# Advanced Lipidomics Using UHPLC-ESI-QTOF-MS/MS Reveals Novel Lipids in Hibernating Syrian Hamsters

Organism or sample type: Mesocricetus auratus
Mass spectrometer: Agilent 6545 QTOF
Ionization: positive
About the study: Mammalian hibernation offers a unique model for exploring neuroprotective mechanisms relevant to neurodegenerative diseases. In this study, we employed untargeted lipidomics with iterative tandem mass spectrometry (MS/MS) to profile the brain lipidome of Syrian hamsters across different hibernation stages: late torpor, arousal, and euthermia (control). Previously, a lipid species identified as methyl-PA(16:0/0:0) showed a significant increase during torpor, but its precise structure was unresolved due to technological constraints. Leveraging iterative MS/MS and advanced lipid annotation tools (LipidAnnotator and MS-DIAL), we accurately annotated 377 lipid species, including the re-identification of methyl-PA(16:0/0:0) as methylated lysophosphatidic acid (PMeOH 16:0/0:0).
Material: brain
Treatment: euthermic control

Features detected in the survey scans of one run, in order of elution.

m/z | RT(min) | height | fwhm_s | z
370.278 | 3.20 | 5.6e2 | 7 | -
358.343 | 3.21 | 3.5e3 | 5 | 1
508.376 | 3.21 | 1.5e3 | 5 | 1
279.159 | 3.21 | 5.4e2 | 72 | -
435.285 | 3.23 | 2.0e3 | 6 | -
550.266 | 3.23 | 9.5e2 | 4 | -
778.228 | 3.23 | 7.1e2 | 4 | -
590.280 | 3.25 | 2.0e3 | 5 | -
696.225 | 3.25 | 1.4e3 | 5 | 1
522.364 | 3.25 | 1.1e3 | 5 | -
628.235 | 3.25 | 8.5e2 | 4 | -
530.258 | 3.25 | 8.0e2 | 5 | -
593.256 | 3.25 | 7.2e2 | 4 | -
616.275 | 3.25 | 7.1e2 | 4 | -
190.126 | 3.25 | 6.5e2 | 29 | -
388.317 | 3.26 | 1.5e3 | 130 | 1
443.344 | 3.26 | 1.1e3 | 193 | -
416.349 | 3.26 | 7.6e2 | 5 | -
226.181 | 3.26 | 5.8e2 | 7 | -
443.305 | 3.30 | 2.5e3 | 8 | -
546.353 | 3.30 | 2.1e3 | 4 | -
466.327 | 3.30 | 2.0e3 | 4 | -
395.305 | 3.30 | 2.0e3 | 7 | 1
423.337 | 3.30 | 1.8e3 | 8 | -
412.389 | 3.30 | 1.8e3 | 8 | 1
409.230 | 3.30 | 1.6e3 | 5 | -
582.423 | 3.30 | 1.2e3 | 4 | -
354.336 | 3.30 | 6.5e2 | 6 | -
485.215 | 3.30 | 6.4e2 | 4 | -
385.300 | 3.30 | 5.9e2 | 23 | -
458.325 | 3.30 | 5.8e2 | 4 | -
415.273 | 3.30 | 5.3e2 | 23 | -
381.315 | 3.31 | 3.3e3 | 4 | 1
409.320 | 3.31 | 2.5e3 | 6 | -
429.290 | 3.31 | 2.0e3 | 7 | 1
327.227 | 3.31 | 1.2e3 | 5 | -
437.352 | 3.31 | 9.0e2 | 7 | -
487.410 | 3.31 | 9.0e2 | 3 | -
422.349 | 3.31 | 8.3e2 | 10 | -
363.335 | 3.31 | 6.0e2 | 6 | -
436.271 | 3.31 | 5.9e2 | 13 | -
427.303 | 3.33 | 1.5e3 | 5 | -
541.451 | 3.33 | 1.3e3 | 120 | -
143.126 | 3.33 | 8.7e2 | 86 | -
387.313 | 3.33 | 8.3e2 | 5 | -
541.422 | 3.35 | 3.6e3 | 5 | 1
339.326 | 3.35 | 9.6e2 | 3 | -
377.241 | 3.35 | 8.7e2 | 5 | -
350.305 | 3.35 | 6.4e2 | 4 | -
395.356 | 3.36 | 1.2e3 | 157 | -
333.299 | 3.36 | 8.5e2 | 26 | -
389.262 | 3.36 | 5.6e2 | 8 | -
348.287 | 3.38 | 2.4e3 | 6 | 1
504.307 | 3.38 | 2.1e3 | 5 | 1
504.403 | 3.38 | 9.4e2 | 6 | -
466.368 | 3.38 | 7.6e2 | 53 | -
386.376 | 3.38 | 6.4e2 | 5 | -
166.086 | 3.38 | 5.5e2 | 75 | -
550.387 | 3.40 | 4.2e3 | 5 | 1
526.288 | 3.40 | 1.3e3 | 5 | -
116.144 | 3.40 | 5.6e2 | 32 | -
427.389 | 3.41 | 9.6e2 | 24 | -
727.600 | 3.43 | 3.0e3 | 4 | 1
369.240 | 3.43 | 2.3e3 | 4 | -
313.274 | 3.43 | 2.0e3 | 5 | -
331.284 | 3.43 | 1.7e3 | 5 | -
445.119 | 3.43 | 6.7e2 | 4 | -
372.344 | 3.43 | 5.5e2 | 6 | -
434.374 | 3.45 | 3.8e3 | 5 | 1
376.321 | 3.45 | 2.4e3 | 4 | -
377.329 | 3.45 | 2.1e3 | 45 | 1
328.320 | 3.45 | 1.5e3 | 8 | 1
169.133 | 3.45 | 5.5e2 | 123 | -
310.310 | 3.45 | 5.4e2 | 6 | -
532.339 | 3.46 | 1.2e3 | 5 | 1
394.352 | 3.48 | 3.8e3 | 195 | -
582.424 | 3.48 | 3.4e3 | 5 | 1
286.274 | 3.48 | 2.5e3 | 5 | 1
628.356 | 3.48 | 2.0e3 | 5 | -
527.435 | 3.48 | 1.7e3 | 194 | -
312.362 | 3.48 | 1.0e3 | 127 | -
256.264 | 3.48 | 8.4e2 | 7 | -
141.113 | 3.48 | 8.0e2 | 21 | -
508.339 | 3.50 | 2.3e3 | 5 | 1
452.313 | 3.51 | 1.4e3 | 5 | -
600.401 | 3.53 | 1.3e3 | 4 | -
528.436 | 3.55 | 5.6e2 | 83 | -
749.477 | 3.56 | 4.2e3 | 5 | 1
726.604 | 3.56 | 2.7e3 | 5 | -
584.473 | 3.56 | 2.2e3 | 115 | -
435.266 | 3.56 | 2.2e3 | 46 | 1
429.252 | 3.56 | 2.0e3 | 5 | 1
608.291 | 3.56 | 2.0e3 | 5 | -
239.237 | 3.56 | 2.0e3 | 3 | -
714.235 | 3.56 | 1.6e3 | 5 | -
429.290 | 3.56 | 1.5e3 | 7 | 1
350.326 | 3.56 | 1.5e3 | 80 | -
182.165 | 3.56 | 1.4e3 | 9 | -
464.315 | 3.56 | 1.3e3 | 6 | -
690.533 | 3.56 | 1.3e3 | 4 | -
540.380 | 3.56 | 1.1e3 | 3 | -
713.513 | 3.56 | 1.1e3 | 4 | -
333.296 | 3.56 | 9.7e2 | 9 | -
511.255 | 3.56 | 7.2e2 | 4 | -
109.101 | 3.56 | 6.5e2 | 19 | -
541.388 | 3.56 | 6.3e2 | 6 | -
652.411 | 3.56 | 6.0e2 | 318 | -
107.071 | 3.56 | 5.9e2 | 91 | -
457.251 | 3.56 | 5.9e2 | 4 | -
634.286 | 3.56 | 5.7e2 | 4 | -
123.117 | 3.56 | 5.4e2 | 5 | -
557.414 | 3.56 | 5.3e2 | 18 | -
409.321 | 3.58 | 2.3e3 | 6 | 1
395.305 | 3.58 | 2.3e3 | 7 | 1
572.368 | 3.58 | 2.2e3 | 4 | 1
423.337 | 3.58 | 1.9e3 | 6 | -
391.350 | 3.58 | 1.6e3 | 149 | -
608.441 | 3.58 | 1.3e3 | 4 | -
465.330 | 3.58 | 6.9e2 | 21 | -
673.528 | 3.58 | 5.5e2 | 126 | -
347.315 | 3.60 | 6.0e2 | 122 | -
213.159 | 3.60 | 5.6e2 | 13 | -
558.355 | 3.61 | 1.7e3 | 4 | -
373.352 | 3.63 | 6.3e2 | 4 | -
454.397 | 3.65 | 6.0e2 | 11 | -
628.499 | 3.66 | 1.6e3 | 120 | 1
496.420 | 3.68 | 3.8e3 | 133 | 1
530.321 | 3.68 | 2.9e3 | 5 | 1
439.382 | 3.68 | 1.7e3 | 217 | -
552.303 | 3.68 | 1.4e3 | 5 | -
463.316 | 3.68 | 9.8e2 | 99 | -
151.096 | 3.70 | 1.7e3 | 113 | -
585.477 | 3.70 | 9.9e2 | 107 | -
357.301 | 3.70 | 9.5e2 | 6 | -
559.395 | 3.70 | 5.4e2 | 73 | -
395.256 | 3.71 | 1.2e3 | 5 | -
374.327 | 3.71 | 7.1e2 | 13 | -
388.394 | 3.73 | 3.4e3 | 105 | 1
192.138 | 3.73 | 6.1e2 | 126 | -
540.447 | 3.75 | 3.4e3 | 117 | -
392.354 | 3.75 | 5.4e2 | 73 | -
628.194 | 3.76 | 3.2e3 | 5 | 1
669.221 | 3.76 | 1.7e3 | 4 | -
133.086 | 3.76 | 7.1e2 | 148 | -
452.394 | 3.78 | 4.9e3 | 126 | 1
408.368 | 3.78 | 3.4e3 | 111 | -
399.366 | 3.78 | 1.3e3 | 4 | -
309.290 | 3.78 | 1.1e3 | 5 | -
576.403 | 3.80 | 7.9e2 | 4 | -
383.329 | 3.80 | 5.6e2 | 57 | -
400.377 | 3.81 | 6.8e2 | 89 | -
402.320 | 3.83 | 5.5e2 | 14 | -
405.368 | 3.85 | 1.2e3 | 96 | -
262.981 | 3.85 | 8.1e2 | 28 | -
367.276 | 3.85 | 5.8e2 | 7 | -
361.366 | 3.86 | 5.8e2 | 37 | -
532.366 | 3.88 | 1.6e3 | 4 | -
538.388 | 3.88 | 1.0e3 | 5 | -
534.356 | 3.88 | 8.9e2 | 6 | 1
466.409 | 3.88 | 5.5e2 | 23 | -
202.962 | 3.90 | 6.1e2 | 38 | -
498.426 | 3.90 | 5.4e2 | 33 | -
510.293 | 3.91 | 2.9e3 | 5 | 1
592.296 | 3.91 | 8.3e2 | 4 | -
244.191 | 3.93 | 7.8e2 | 5 | -
226.181 | 3.93 | 6.4e2 | 29 | -
228.196 | 3.95 | 2.2e3 | 8 | -
408.308 | 3.95 | 1.1e3 | 9 | -
700.553 | 3.95 | 6.7e2 | 52 | -
367.281 | 3.96 | 2.5e3 | 4 | -
270.315 | 3.98 | 6.9e2 | 62 | -
538.431 | 3.98 | 5.5e2 | 29 | -
492.345 | 4.00 | 2.1e3 | 5 | 1
364.342 | 4.00 | 1.2e3 | 92 | -
559.431 | 4.00 | 5.8e2 | 21 | -
703.509 | 4.00 | 5.7e2 | 26 | -
436.393 | 4.00 | 5.3e2 | 9 | -
395.305 | 4.01 | 2.3e3 | 6 | 1
409.321 | 4.01 | 2.1e3 | 6 | 1
429.289 | 4.01 | 2.0e3 | 6 | 1
443.306 | 4.01 | 1.9e3 | 6 | 1
423.337 | 4.01 | 1.7e3 | 6 | -
601.437 | 4.01 | 1.6e3 | 4 | -
457.321 | 4.01 | 1.5e3 | 6 | 1
411.247 | 4.01 | 1.0e3 | 4 | -
415.274 | 4.01 | 6.6e2 | 8 | -
528.438 | 4.01 | 6.0e2 | 18 | -
328.321 | 4.03 | 4.2e3 | 5 | 1
479.406 | 4.03 | 6.6e2 | 49 | -
386.381 | 4.05 | 1.4e3 | 15 | -
314.305 | 4.06 | 9.1e2 | 4 | -
456.405 | 4.10 | 1.6e3 | 6 | -
681.494 | 4.10 | 6.8e2 | 48 | -
158.998 | 4.10 | 5.9e2 | 56 | -
450.378 | 4.11 | 1.1e3 | 12 | 1
415.341 | 4.11 | 9.8e2 | 4 | -
457.408 | 4.11 | 9.4e2 | 10 | -
389.259 | 4.11 | 8.5e2 | 101 | -
659.481 | 4.11 | 7.9e2 | 34 | 2
433.284 | 4.11 | 7.0e2 | 82 | -
